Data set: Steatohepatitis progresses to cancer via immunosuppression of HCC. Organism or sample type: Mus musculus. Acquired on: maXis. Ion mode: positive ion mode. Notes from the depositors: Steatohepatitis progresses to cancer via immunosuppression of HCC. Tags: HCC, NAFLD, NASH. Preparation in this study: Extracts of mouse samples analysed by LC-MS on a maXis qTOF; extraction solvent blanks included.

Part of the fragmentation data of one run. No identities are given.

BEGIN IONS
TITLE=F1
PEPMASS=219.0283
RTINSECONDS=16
144.1079 12
147.0163 25
149.9962 17
159.0466 9
160.0421 10
177.0220 9
186.1202 10
190.0596 13
192.0258 13
201.0278 10
201.0601 9
201.0872 14
203.0499 10
219.0272 100
END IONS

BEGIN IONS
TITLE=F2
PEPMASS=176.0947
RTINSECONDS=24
84.0433 36
84.9565 6
107.0684 4
113.0771 6
118.0850 4
129.0976 12
130.0503 40
130.0872 32
131.0332 6
131.1017 9
140.0691 4
158.0810 9
159.0795 43
176.0945 100
END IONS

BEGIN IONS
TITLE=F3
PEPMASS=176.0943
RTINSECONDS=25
84.0434 25
84.9597 8
85.0458 7
103.0602 7
113.0740 14
113.0944 7
129.1020 17
130.0495 44
130.0845 64
133.0357 6
134.9409 6
159.0801 56
167.0264 8
176.0958 100
END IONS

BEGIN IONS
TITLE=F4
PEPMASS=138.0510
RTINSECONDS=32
78.9844 14
79.0215 19
81.9575 7
94.0367 10
95.0597 15
98.9754 36
110.0615 15
111.0377 13
121.0493 13
138.0526 100
END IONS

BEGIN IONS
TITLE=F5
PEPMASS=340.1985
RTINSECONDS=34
86.0946 33
112.0657 10
132.1019 100
133.1072 11
150.0629 10
203.0367 12
207.0842 10
212.1260 10
253.7190 15
311.1863 15
318.0345 14
319.0863 12
331.2159 27
338.1816 13
END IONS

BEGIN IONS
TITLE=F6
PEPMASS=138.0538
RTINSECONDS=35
79.0212 11
84.0823 13
94.0382 15
95.9736 17
98.9722 11
120.0423 20
121.0375 17
121.0632 27
123.0282 18
138.0505 100
END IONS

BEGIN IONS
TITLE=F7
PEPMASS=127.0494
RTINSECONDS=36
81.0330 8
84.9578 51
99.0076 6
109.0326 5
110.0266 5
127.0494 100
END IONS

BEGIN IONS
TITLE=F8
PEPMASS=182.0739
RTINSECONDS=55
97.9678 27
111.9665 13
113.9631 33
131.9779 7
141.9601 31
154.0426 8
156.1424 9
157.9748 11
159.9712 100
166.0525 10
167.0457 16
175.1208 9
177.9833 7
182.0715 44
END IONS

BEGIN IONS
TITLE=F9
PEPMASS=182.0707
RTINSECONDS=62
84.9581 8
95.9729 9
97.9712 25
109.0769 10
113.9641 30
116.9608 8
131.9775 9
140.0574 16
141.9621 44
148.0327 9
159.9696 100
166.0437 9
175.9883 13
182.0677 57
END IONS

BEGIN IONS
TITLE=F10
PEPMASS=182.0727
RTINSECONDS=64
95.9723 13
97.9695 30
116.9872 15
130.0735 13
131.9744 12
135.0696 25
136.0787 14
141.9601 57
153.0563 15
159.9701 40
164.0036 13
167.0499 19
177.9783 13
182.0697 100
END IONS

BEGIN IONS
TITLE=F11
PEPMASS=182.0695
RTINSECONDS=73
97.9675 12
98.9703 7
113.9661 19
135.0736 10
141.9597 38
144.0788 11
158.0540 8
159.9714 100
160.9791 9
164.1140 7
165.0432 9
173.0964 7
177.9855 15
182.0691 54
END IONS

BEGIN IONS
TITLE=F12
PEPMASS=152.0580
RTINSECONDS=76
88.9510 6
126.0588 5
135.0307 11
135.0594 8
143.1042 10
146.0292 6
152.0594 100
END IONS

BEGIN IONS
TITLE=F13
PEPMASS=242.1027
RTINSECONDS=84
118.0375 12
127.0513 53
159.0089 13
166.0936 10
167.9885 10
176.0202 11
190.0984 10
193.9897 10
196.9899 13
209.0657 11
215.0051 12
223.0719 13
224.1022 18
242.1003 100
END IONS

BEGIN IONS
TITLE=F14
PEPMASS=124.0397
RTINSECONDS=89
80.0487 3
96.0865 6
102.9689 5
122.0277 6
124.0416 100
END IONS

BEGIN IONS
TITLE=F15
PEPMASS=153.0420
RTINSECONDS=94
110.0616 31
110.9765 26
128.0515 38
129.1112 40
137.0209 31
139.0269 29
140.0927 34
146.9980 23
149.0301 32
153.0432 100
END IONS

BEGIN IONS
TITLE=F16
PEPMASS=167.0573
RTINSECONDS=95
84.9591 33
101.9659 5
102.9707 8
114.1056 6
120.0793 28
123.0740 5
125.9862 11
128.0654 6
138.0583 12
140.0711 7
143.9950 20
151.0860 5
162.0058 12
167.0575 100
END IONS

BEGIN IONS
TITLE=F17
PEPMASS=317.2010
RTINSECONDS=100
86.0949 22
129.1099 12
170.0604 12
187.0933 26
188.0961 15
199.1112 12
201.1261 26
203.1034 17
215.1422 25
217.1157 12
219.1557 11
274.1512 12
298.1317 14
317.2010 100
END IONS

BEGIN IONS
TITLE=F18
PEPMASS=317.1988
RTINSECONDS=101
86.0942 21
130.0904 17
141.1016 18
156.0763 15
169.1331 15
187.0848 17
201.0839 14
201.1242 21
215.1415 20
217.1159 23
280.1248 17
299.1709 18
300.1572 25
317.1997 100
END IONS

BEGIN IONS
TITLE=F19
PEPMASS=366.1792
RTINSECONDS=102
101.0740 18
120.0812 8
123.0562 58
124.0638 8
202.1171 7
204.0941 7
205.0986 7
223.1182 17
225.0405 6
229.1557 11
251.1165 72
252.1178 14
263.1453 7
366.1800 100
END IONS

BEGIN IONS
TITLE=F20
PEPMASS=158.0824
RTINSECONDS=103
85.0122 9
100.0747 30
101.0535 17
106.9891 11
112.0788 29
113.0618 20
121.0723 13
137.1033 10
138.1022 15
139.0750 12
140.1048 10
141.1376 10
143.0328 9
158.0840 100
END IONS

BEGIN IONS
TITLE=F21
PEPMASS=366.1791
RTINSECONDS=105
101.0694 19
110.0732 12
123.0544 44
129.0668 8
203.1238 8
223.1217 8
227.1007 8
244.1293 14
251.1155 100
251.1595 10
337.2128 8
357.6757 8
364.1462 10
364.6550 12
END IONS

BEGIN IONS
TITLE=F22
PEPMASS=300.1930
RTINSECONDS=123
86.0950 15
114.0551 12
136.0633 27
137.0658 12
141.1012 22
145.0309 18
153.0674 8
163.0434 96
165.0504 8
169.0968 24
193.0989 9
229.1554 70
230.1627 11
300.1898 100
END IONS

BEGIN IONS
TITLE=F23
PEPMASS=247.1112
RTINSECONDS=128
84.0811 29
86.0968 25
104.0539 15
114.0547 18
136.0758 16
147.1137 20
158.0614 25
185.1118 18
186.1172 14
188.0781 15
201.1102 24
212.0791 15
230.0844 25
247.1125 100
END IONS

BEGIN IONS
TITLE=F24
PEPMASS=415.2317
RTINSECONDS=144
86.0970 38
110.0727 13
116.0697 18
136.0727 11
161.0947 13
171.1147 13
187.1119 32
229.1293 17
231.1707 13
286.1455 11
407.2286 12
413.1378 13
413.2050 19
415.2318 100
END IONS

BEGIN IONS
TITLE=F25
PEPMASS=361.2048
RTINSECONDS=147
86.0953 46
116.0697 15
120.0824 29
175.1162 15
215.1409 14
221.1294 100
229.1201 17
243.1365 26
245.1298 22
247.1096 20
247.1367 13
249.1236 21
359.2268 16
361.2013 43
END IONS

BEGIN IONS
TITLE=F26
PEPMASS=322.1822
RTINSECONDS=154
84.0787 20
86.0953 20
110.0708 18
120.0812 65
122.0628 17
124.0768 73
129.1045 17
136.0768 43
208.0612 46
263.1432 34
287.2071 19
294.1857 39
320.2004 21
322.1844 100
END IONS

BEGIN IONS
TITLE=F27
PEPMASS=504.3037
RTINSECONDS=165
116.0723 22
159.1143 98
187.1075 27
211.1133 18
256.1310 35
270.1832 22
274.1445 25
318.2051 22
355.1984 25
373.2073 36
383.2667 16
502.2646 20
502.3260 19
504.3022 100
END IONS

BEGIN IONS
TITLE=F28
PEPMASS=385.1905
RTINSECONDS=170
86.0942 22
116.0696 46
123.0549 23
129.1031 22
155.0851 39
157.0757 21
181.1068 23
215.1407 24
240.1683 21
263.1378 28
347.2234 30
366.1647 26
383.2219 38
385.1921 100
END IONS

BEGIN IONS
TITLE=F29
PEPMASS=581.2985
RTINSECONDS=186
86.0951 12
120.0807 100
225.1691 10
265.1541 47
266.1585 11
313.2361 13
319.1639 10
385.2194 35
449.2247 25
522.7596 47
523.2635 38
572.2964 16
572.7968 14
581.2996 58
END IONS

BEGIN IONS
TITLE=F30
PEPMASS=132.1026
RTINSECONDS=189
86.0964 95
113.9650 12
132.1010 100
END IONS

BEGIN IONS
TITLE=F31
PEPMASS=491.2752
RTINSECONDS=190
86.0951 39
116.0719 13
120.0812 32
136.0778 13
145.0621 51
183.1428 16
211.1469 18
259.1127 21
263.1391 42
372.2043 13
374.1630 12
376.1903 13
489.2715 89
491.2760 100
END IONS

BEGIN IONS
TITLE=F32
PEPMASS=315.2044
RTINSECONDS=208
168.1398 45
176.1102 13
177.0933 19
186.1522 30
194.1546 20
195.1569 11
212.1648 56
229.1591 18
237.1602 98
238.1655 21
255.1705 100
256.1742 19
299.2068 11
315.2078 38
END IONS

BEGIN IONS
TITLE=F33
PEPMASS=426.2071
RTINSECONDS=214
86.0954 6
180.1042 100
181.1069 5
300.1295 11
303.1720 5
305.1848 34
306.1947 6
353.2490 12
371.2593 18
372.2608 5
389.2687 15
424.1861 9
424.2670 7
426.2088 8
END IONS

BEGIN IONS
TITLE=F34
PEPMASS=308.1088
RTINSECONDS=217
120.0859 6
121.1017 5
130.0659 100
131.0672 7
135.0839 4
168.1442 5
181.1077 5
196.1353 14
205.0765 4
221.1355 4
261.1565 7
291.1880 5
306.1896 5
308.1085 30
END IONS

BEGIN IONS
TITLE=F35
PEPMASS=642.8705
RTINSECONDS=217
136.0754 21
175.1234 9
212.1023 9
213.1255 7
255.1514 6
272.1751 8
295.1476 9
303.1646 9
333.1815 21
362.1780 7
364.1870 10
369.2262 6
641.2838 7
642.8731 100
END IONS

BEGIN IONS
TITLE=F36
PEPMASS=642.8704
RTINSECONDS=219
86.0959 6
136.0764 12
171.1152 7
195.0802 7
212.1044 9
236.1279 16
255.1468 9
294.1789 8
295.1430 17
312.1938 8
333.1804 73
334.1851 9
348.7259 6
642.8716 100
END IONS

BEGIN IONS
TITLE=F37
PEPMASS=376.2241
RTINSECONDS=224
86.0964 13
120.0808 49
146.0297 16
208.1267 17
219.1772 22
229.1560 100
245.1303 41
275.1656 19
339.2311 26
357.2463 18
359.2017 14
359.2606 15
374.2096 18
374.3701 17
END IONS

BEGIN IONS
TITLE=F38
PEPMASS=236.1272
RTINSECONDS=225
95.0844 15
120.0774 9
121.1028 8
146.0814 10
147.1180 8
164.9870 9
167.1163 9
169.0807 12
177.1303 9
191.0955 9
191.1499 10
213.1720 12
214.1066 11
236.1253 100
END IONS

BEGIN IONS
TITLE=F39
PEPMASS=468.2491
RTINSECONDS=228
133.0883 7
210.1197 5
271.1497 5
285.1624 33
286.1631 6
289.2175 5
343.1667 16
344.1743 74
345.1797 16
353.2496 5
371.2565 12
466.2350 13
466.2817 9
468.2503 100
END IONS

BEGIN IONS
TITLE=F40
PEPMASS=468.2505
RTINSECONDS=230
86.0971 9
133.0852 10
211.1264 12
212.1290 8
225.1410 11
269.1252 9
271.1454 10
283.1454 7
285.1610 42
343.1716 16
344.1741 96
345.1736 14
466.2451 13
468.2526 100
END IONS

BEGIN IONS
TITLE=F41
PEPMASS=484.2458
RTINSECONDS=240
120.0821 6
171.1198 3
180.1031 4
227.1207 9
269.1310 10
281.1331 6
286.1359 6
299.1409 7
359.1611 100
360.1640 13
450.2649 9
465.3011 4
482.3074 5
484.2475 60
END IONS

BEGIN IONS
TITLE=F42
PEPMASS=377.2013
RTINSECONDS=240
99.0807 20
133.1045 10
145.1006 11
151.1111 27
161.1317 11
179.1465 20
250.1160 12
259.2094 12
275.2047 10
277.2178 100
278.2183 23
295.2298 66
296.2299 13
375.2184 12
END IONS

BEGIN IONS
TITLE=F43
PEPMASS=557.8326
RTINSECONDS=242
89.0579 21
133.0872 56
144.0801 17
177.1136 38
232.1332 20
546.8423 41
547.3451 30
547.8388 27
549.3190 45
549.8279 41
555.3561 38
555.8617 37
556.2880 30
557.8389 100
END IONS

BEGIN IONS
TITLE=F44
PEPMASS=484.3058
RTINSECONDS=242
120.0830 3
241.1273 3
269.1316 2
359.1612 21
360.1599 6
371.2600 3
450.2731 4
464.2763 2
468.2074 3
481.2869 4
482.2143 2
482.2552 2
482.2878 3
484.3075 100
END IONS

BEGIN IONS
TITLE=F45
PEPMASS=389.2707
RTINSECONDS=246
151.1136 24
159.1197 27
177.1145 21
185.1329 15
195.1198 14
245.1546 20
252.1916 17
353.2490 100
355.2618 20
369.2576 18
371.2632 96
372.2654 24
387.1823 23
387.2524 52
END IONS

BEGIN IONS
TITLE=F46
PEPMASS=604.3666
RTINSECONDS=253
80.0544 10
87.0430 13
89.0587 52
117.0925 11
124.0800 17
133.0876 100
155.1009 15
177.1143 58
180.1060 9
199.1286 21
221.1389 52
243.1537 25
265.1642 12
604.3677 27
END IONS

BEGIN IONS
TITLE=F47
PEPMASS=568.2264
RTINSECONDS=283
89.0590 31
124.0808 14
133.0855 27
177.1136 34
221.1398 14
393.2109 20
411.2219 56
412.2260 14
429.2334 31
447.2440 32
527.1989 64
528.2055 18
545.2077 100
546.2117 31
END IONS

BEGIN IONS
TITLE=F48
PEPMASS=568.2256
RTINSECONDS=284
133.0865 13
177.1103 10
393.2099 18
411.2220 52
412.2253 13
429.2330 34
430.2342 11
447.2422 24
465.2505 11
509.1877 10
527.1982 70
528.2043 21
545.2079 100
546.2106 24
END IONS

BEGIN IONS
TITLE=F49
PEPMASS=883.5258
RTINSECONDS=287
213.1688 6
341.2475 9
355.2653 87
356.2689 28
359.2653 6
373.2756 100
374.2789 27
375.2892 4
377.2703 5
391.2858 12
781.5705 4
785.5594 11
786.5563 9
883.5263 4
END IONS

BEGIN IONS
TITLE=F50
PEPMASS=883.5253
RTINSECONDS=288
211.1493 5
247.1756 4
273.1848 4
337.2557 6
341.2480 5
355.2200 4
355.2648 100
356.2669 28
373.2748 66
374.2755 23
375.2828 4
391.2865 13
392.2799 4
785.5497 6
END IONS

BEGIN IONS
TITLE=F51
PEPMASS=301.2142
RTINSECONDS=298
133.1055 16
166.0935 15
168.1386 56
170.0649 19
180.1072 23
194.1581 54
212.0268 14
214.1806 15
224.1104 23
237.1606 58
244.2007 15
252.1306 14
283.2001 100
301.2122 57
END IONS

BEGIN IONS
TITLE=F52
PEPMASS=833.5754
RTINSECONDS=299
353.2491 66
354.2546 17
355.2696 12
371.2589 66
372.2618 10
373.2759 15
389.2710 100
390.2756 26
405.2613 9
406.2704 7
407.2795 36
425.2885 20
426.3180 9
833.5835 8
END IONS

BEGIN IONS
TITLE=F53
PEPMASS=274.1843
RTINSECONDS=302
95.0851 22
157.1020 30
162.0544 19
169.1063 31
179.1112 16
210.1162 17
223.1186 26
229.1304 74
250.1376 40
257.1601 100
258.1647 44
259.1620 27
261.1474 21
274.1880 35
END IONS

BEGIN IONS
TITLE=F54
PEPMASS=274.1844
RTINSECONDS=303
95.0845 34
105.0696 12
113.0435 13
119.0841 16
135.1175 14
146.0385 14
149.1358 14
153.0739 13
161.1353 12
169.1075 19
229.1293 15
250.1366 18
257.1610 100
258.1609 16
END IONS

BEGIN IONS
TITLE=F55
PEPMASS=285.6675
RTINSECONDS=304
119.0850 14
191.1073 18
203.0638 13
206.1177 13
215.1234 35
224.1283 59
233.1344 38
242.1374 43
251.1418 52
254.1489 11
260.1483 100
262.8365 10
263.1536 15
272.1581 51
END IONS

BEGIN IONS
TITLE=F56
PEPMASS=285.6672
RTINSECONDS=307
164.0841 13
181.0915 12
206.1162 21
215.1200 56
224.1280 100
233.1315 76
242.1370 52
251.1434 46
260.1479 51
263.1530 47
269.1099 16
272.1585 58
274.1591 36
283.1669 36
END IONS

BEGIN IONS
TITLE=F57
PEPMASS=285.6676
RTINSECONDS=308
159.1191 16
164.0815 11
206.1172 34
215.1243 47
218.1284 14
224.1251 100
233.1330 42
236.1429 13
242.1378 47
251.1435 49
260.1465 30
263.1498 15
272.1593 33
274.1606 26
END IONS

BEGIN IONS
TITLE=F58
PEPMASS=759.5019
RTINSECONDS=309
135.1187 8
287.2012 8
303.1725 9
305.2131 52
337.2564 10
338.2564 12
351.2185 30
353.2256 8
355.1919 18
355.2643 100
356.2663 11
373.2759 63
374.2766 30
391.2837 29
END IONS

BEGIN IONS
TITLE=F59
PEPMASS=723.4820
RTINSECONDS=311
147.1201 8
159.1218 7
207.1362 8
269.1913 13
299.1664 7
315.1980 32
316.1986 10
337.2515 7
355.2656 72
356.2665 19
373.2762 100
374.2801 27
391.2851 20
392.2874 9
END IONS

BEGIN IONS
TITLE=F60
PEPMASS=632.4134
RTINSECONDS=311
159.1226 19
161.1330 33
251.1820 19
269.1951 31
301.1575 19
355.2649 90
373.2720 53
429.2337 38
447.2391 50
463.2364 18
465.2544 54
466.2595 32
481.2425 21
632.4126 100
END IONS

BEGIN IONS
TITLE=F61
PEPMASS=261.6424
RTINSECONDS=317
139.0622 17
168.0614 21
175.0745 16
182.1151 14
193.0782 19
209.1004 18
223.1185 100
232.1196 35
238.8843 15
241.1316 28
242.1006 16
244.1411 39
250.1368 74
253.1347 20
END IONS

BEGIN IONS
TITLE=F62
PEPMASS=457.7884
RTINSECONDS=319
109.1030 47
135.1200 62
217.1637 51
271.2044 64
345.2284 51
362.2390 100
409.7426 52
410.2693 60
418.7581 100
426.2395 55
427.2479 49
436.2702 55
455.3593 75
456.2348 93
END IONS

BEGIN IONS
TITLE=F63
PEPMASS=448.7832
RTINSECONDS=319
81.0699 9
161.1311 11
355.2636 19
356.2769 11
419.2678 11
429.2326 24
430.2286 11
436.7684 12
437.2756 23
445.2284 10
446.2806 100
446.7867 45
447.2467 43
447.2692 42
END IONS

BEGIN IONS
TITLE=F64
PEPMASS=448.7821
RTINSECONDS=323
135.1194 45
159.1173 26
161.1329 17
355.2621 39
410.2561 38
411.2225 21
419.2726 34
428.2687 29
429.2317 54
437.2775 63
437.7770 37
446.2807 97
446.7844 48
447.2474 100
END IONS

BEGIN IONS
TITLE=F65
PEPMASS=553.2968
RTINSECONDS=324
131.0864 6
159.1162 6
237.1388 6
331.1910 7
332.1974 8
350.6995 8
390.2447 6
509.2200 13
533.3129 6
550.3404 6
550.3772 8
551.3224 17
551.3654 7
553.2957 100
END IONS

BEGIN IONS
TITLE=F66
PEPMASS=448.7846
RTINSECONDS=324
355.2712 24
401.7659 21
419.2704 20
427.7674 23
428.2743 31
428.7633 22
429.2371 46
429.2739 21
437.2732 100
437.7819 35
446.2791 58
446.7831 74
447.2448 79
447.2776 70
END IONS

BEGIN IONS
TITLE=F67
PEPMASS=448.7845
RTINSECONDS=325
118.0891 19
161.1338 19
355.2660 25
411.2253 17
412.2171 14
413.3006 17
428.2737 22
429.2397 18
437.2764 49
437.7819 35
446.2847 100
446.7755 23
447.2412 83
447.2751 60
END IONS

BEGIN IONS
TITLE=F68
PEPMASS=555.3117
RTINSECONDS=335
120.0826 12
130.0489 11
131.0851 4
189.1686 4
333.2077 4
357.2752 5
395.2243 5
413.2376 8
511.2042 8
520.3445 9
538.3514 7
552.3257 8
553.3372 5
555.3083 100
END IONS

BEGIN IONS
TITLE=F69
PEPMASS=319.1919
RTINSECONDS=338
107.0878 28
135.0797 20
135.1163 36
145.1045 27
165.0957 100
177.0925 18
185.1327 26
203.1046 28
204.1143 19
291.1587 20
292.2296 22
299.2375 20
301.1806 85
319.1960 59
END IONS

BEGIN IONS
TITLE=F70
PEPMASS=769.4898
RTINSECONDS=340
109.0986 5
173.1306 5
177.1301 5
247.1714 10
279.2336 88
280.2342 18
353.2473 5
355.2639 44
356.2686 10
359.1874 8
371.2544 7
373.2753 100
374.2783 35
391.2848 8
END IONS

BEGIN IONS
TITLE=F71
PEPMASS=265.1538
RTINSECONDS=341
121.1009 8
169.0767 12
206.1151 19
215.1263 27
223.1169 8
224.1276 100
232.1234 7
233.1319 95
241.1437 7
242.1366 82
243.1359 9
245.1420 7
254.1471 36
263.1528 18
END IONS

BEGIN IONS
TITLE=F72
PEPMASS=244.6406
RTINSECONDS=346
107.0848 6
129.0710 4
136.0536 4
147.1202 4
150.0610 4
192.1098 4
199.0059 5
202.9760 4
215.1197 13
224.1282 36
233.1325 74
235.1245 8
242.1376 100
243.1089 8
END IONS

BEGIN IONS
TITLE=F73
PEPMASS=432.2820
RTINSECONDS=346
85.0276 8
123.1166 6
135.1166 4
137.0984 5
171.1221 6
287.2238 9
355.2649 11
373.2684 5
413.3058 19
414.2233 4
414.3132 7
415.3173 11
430.3175 100
432.2827 72
END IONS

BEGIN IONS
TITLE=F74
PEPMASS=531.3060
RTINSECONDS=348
81.0706 7
197.1360 10
309.2044 16
395.2942 12
397.3106 73
398.3154 20
413.3087 23
414.3090 15
415.3211 78
416.3256 22
528.3682 100
529.3137 11
529.3712 62
531.3088 84
END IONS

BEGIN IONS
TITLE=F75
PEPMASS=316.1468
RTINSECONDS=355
124.0788 8
138.0919 13
167.0715 8
180.1013 100
204.0385 10
222.0458 7
240.0545 20
242.0707 8
243.0774 8
258.0681 24
301.2009 8
303.1722 24
305.1837 11
316.1471 30
END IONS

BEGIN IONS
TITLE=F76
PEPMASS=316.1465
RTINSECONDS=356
121.0917 14
124.0728 17
166.0866 24
171.1147 16
180.1043 100
183.1203 18
206.0553 14
222.0382 29
240.0565 26
241.0588 14
255.1990 17
298.2326 21
303.1703 44
316.1505 16
END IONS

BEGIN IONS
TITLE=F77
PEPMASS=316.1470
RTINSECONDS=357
124.0758 15
178.0534 11
180.1033 100
193.1215 10
204.0441 11
240.0559 9
242.0706 9
258.0637 11
263.2392 20
281.2547 11
303.1719 39
304.1731 10
305.1740 9
316.1429 9
END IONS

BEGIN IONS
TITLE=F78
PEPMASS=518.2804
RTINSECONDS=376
262.2578 14
395.2290 19
413.2395 54
414.2385 12
431.2422 41
432.2544 13
449.2586 33
450.2538 12
465.2538 12
467.2736 33
495.2621 100
496.2591 20
499.2846 19
515.3049 22
END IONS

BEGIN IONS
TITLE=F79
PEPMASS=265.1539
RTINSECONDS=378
95.0837 34
98.9762 32
107.0897 44
185.1049 33
188.1066 38
205.0941 55
215.1237 32
224.1310 92
235.1140 52
243.1601 36
244.1215 100
245.1411 66
246.1407 38
254.1490 55
END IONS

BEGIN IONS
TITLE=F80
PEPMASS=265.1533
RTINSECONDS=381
83.0855 66
134.1088 61
191.1132 66
199.1525 73
220.1365 52
223.1160 65
224.1303 57
232.1111 49
233.1331 100
234.1267 52
240.1028 47
244.1228 80
245.8333 73
254.1398 75
END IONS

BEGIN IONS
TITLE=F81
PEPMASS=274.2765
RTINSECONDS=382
81.0745 13
83.0894 14
149.0981 11
161.1346 10
175.1110 11
215.1213 15
224.1288 41
226.2547 28
233.1333 39
238.2521 14
245.1425 44
254.1488 13
256.2632 83
274.2790 100
END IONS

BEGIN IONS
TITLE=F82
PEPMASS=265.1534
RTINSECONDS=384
166.0317 33
169.0699 31
182.1014 31
195.0668 33
202.0834 32
209.0966 40
215.1234 54
224.0979 38
224.1259 100
233.1303 86
243.1243 35
245.1539 46
254.1430 53
263.1539 46
END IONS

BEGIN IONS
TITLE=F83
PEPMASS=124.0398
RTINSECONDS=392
123.0575 12
124.0395 100
124.0909 15
END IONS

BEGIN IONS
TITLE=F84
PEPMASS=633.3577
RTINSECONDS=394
85.0290 4
122.0281 3
130.0507 3
130.0798 3
144.1011 3
169.1025 2
177.0947 2
411.2612 3
470.3316 3
612.3900 3
630.4140 2
631.3157 4
631.3858 6
633.3548 100
END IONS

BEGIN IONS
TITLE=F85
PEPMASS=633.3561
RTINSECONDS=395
85.0279 5
117.0702 3
125.0431 3
130.0486 4
277.2169 5
299.2035 3
305.2417 3
355.1771 3
384.2968 3
575.3870 3
631.2813 3
631.3129 4
631.3734 5
633.3580 100
END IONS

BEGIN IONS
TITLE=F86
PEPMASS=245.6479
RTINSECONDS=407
109.0512 20
109.0997 17
118.0851 18
121.0698 18
135.1164 17
141.0740 21
147.1197 23
183.1186 19
225.1381 100
233.1393 57
234.1389 44
236.0479 19
236.7707 19
244.0741 22
END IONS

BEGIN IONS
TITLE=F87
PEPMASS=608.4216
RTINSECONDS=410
261.1882 8
357.2812 98
358.2854 37
395.2280 9
413.2383 27
414.2387 15
431.2494 44
432.2499 12
447.2466 24
449.2588 52
450.2605 14
467.2693 25
599.4148 10
608.4213 100
END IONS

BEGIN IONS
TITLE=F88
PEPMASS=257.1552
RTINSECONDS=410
93.0700 12
169.0894 15
177.0907 11
189.0435 15
204.1079 22
215.0578 13
216.1303 14
225.1350 90
233.1336 33
234.1402 100
237.1454 40
243.1470 17
246.1501 81
255.1512 14
END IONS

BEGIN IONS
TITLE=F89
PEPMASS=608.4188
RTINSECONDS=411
357.2802 100
358.2842 26
395.2286 9
411.7631 9
412.2743 11
413.2375 35
431.2509 45
432.2528 16
447.2425 22
449.2584 60
450.2676 12
467.2680 27
599.4163 11
608.4201 81
END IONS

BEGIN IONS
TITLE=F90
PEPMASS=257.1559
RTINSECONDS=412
93.0691 7
170.0810 9
171.0840 8
178.0921 10
184.0967 10
197.1037 12
216.1266 15
225.1337 60
233.1329 25
234.1389 100
237.1431 13
243.1444 21
246.1497 57
255.1510 10
END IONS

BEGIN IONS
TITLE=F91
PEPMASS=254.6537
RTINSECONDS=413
95.0839 24
138.0621 13
171.0899 14
177.0842 30
178.0965 13
207.1241 18
213.1141 14
216.1248 18
225.1334 92
233.1310 27
234.1410 100
235.0926 13
243.1483 13
246.1451 14
END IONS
